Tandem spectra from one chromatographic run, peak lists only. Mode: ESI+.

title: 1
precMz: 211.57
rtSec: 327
mz_values: [105.034,106.037,149.060,160.990,163.075,179.001,197.012]
intensity_values: [100.0,2.5,2.8,2.5,2.6,17.2,72.4]

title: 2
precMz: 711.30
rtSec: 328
mz_values: [105.034,106.037,125.096,163.075,164.079,237.005,244.101,293.030,365.136,366.139,367.141,368.144,369.147]
intensity_values: [72.4,11.1,2.2,66.7,14.1,2.7,2.7,2.3,37.9,80.6,100.0,80.4,32.1]

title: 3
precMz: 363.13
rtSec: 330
mz_values: [105.034,106.037,107.040,163.075,164.079,165.081,166.083,179.001,197.012,198.015,215.022,295.085,301.038,302.041,319.048]
intensity_values: [100.0,26.6,2.3,38.3,20.9,8.0,3.7,4.1,18.2,4.8,6.3,2.4,3.2,2.1,3.2]

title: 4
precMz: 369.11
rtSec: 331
mz_values: [105.034,106.037,109.101,137.060,145.028,151.039,151.075,161.060,163.075,175.075,177.054,219.065,225.091,233.009,245.081,251.019,253.085,285.112,309.062]
intensity_values: [100.0,2.5,2.1,2.4,12.5,2.8,10.8,17.5,54.5,6.2,70.4,3.1,2.4,2.1,2.0,3.7,13.4,30.8,2.2]

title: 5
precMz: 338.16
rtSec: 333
mz_values: [105.034,109.101,163.075,179.001,197.012,215.023,243.090,255.090,269.105,273.100,277.214,281.106,295.085,295.226,299.116,333.173]
intensity_values: [100.0,3.9,47.6,4.3,15.6,6.7,4.9,11.1,5.1,7.2,3.5,16.3,9.1,3.2,6.8,24.6]

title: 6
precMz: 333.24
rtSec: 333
mz_values: [115.054,117.070,137.060,145.065,162.067,163.075,175.075,177.091,189.091]
intensity_values: [2.1,5.3,27.2,40.4,9.1,2.3,2.3,100.0,2.5]

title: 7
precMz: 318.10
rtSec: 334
mz_values: [105.034,179.001,197.012,215.022,237.042,277.073,295.084]
intensity_values: [2.1,20.4,100.0,40.3,2.3,2.2,7.7]

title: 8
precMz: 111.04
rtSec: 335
mz_values: [111.044,111.056,111.081,111.092,111.117]
intensity_values: [26.4,8.6,100.0,31.8,8.8]

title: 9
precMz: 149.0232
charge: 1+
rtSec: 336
mz_values: [105.034,111.044,121.029,121.040,149.023]
intensity_values: [16.6,1.0,16.0,2.3,100.0]

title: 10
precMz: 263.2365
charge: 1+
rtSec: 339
mz_values: [105.070,107.086,109.101,119.086,121.101,123.117,133.101,135.117,137.132,147.117,149.132,151.148,161.132,163.148,165.164,175.148,179.179,189.164,199.064,219.211,245.226,263.236]
intensity_values: [13.6,13.8,50.2,16.2,28.7,23.2,34.0,19.3,12.0,28.0,23.8,9.2,24.7,16.1,11.3,16.0,10.5,11.8,6.5,7.6,83.8,100.0]

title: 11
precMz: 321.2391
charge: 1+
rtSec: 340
mz_values: [239.129,257.142,275.152,293.163,298.138,303.229,321.240]
intensity_values: [6.0,61.7,100.0,6.3,2.0,8.4,61.7]

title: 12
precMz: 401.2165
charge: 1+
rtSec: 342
mz_values: [113.023,123.008,141.018,151.002,159.029,169.013,187.024,197.008,197.081,215.018,225.075]
intensity_values: [2.6,25.0,87.8,2.0,70.9,97.7,100.0,3.3,4.0,14.3,4.5]

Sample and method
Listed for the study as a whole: Homo sapiens, Felis catus
Acquired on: qExactive
Preparation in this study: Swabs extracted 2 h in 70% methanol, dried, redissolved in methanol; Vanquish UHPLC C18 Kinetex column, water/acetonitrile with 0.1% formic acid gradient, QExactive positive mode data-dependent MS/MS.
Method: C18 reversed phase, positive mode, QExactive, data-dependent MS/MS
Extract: 70% methanol swab extract
Data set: Fermentation Festival Samples GNPS
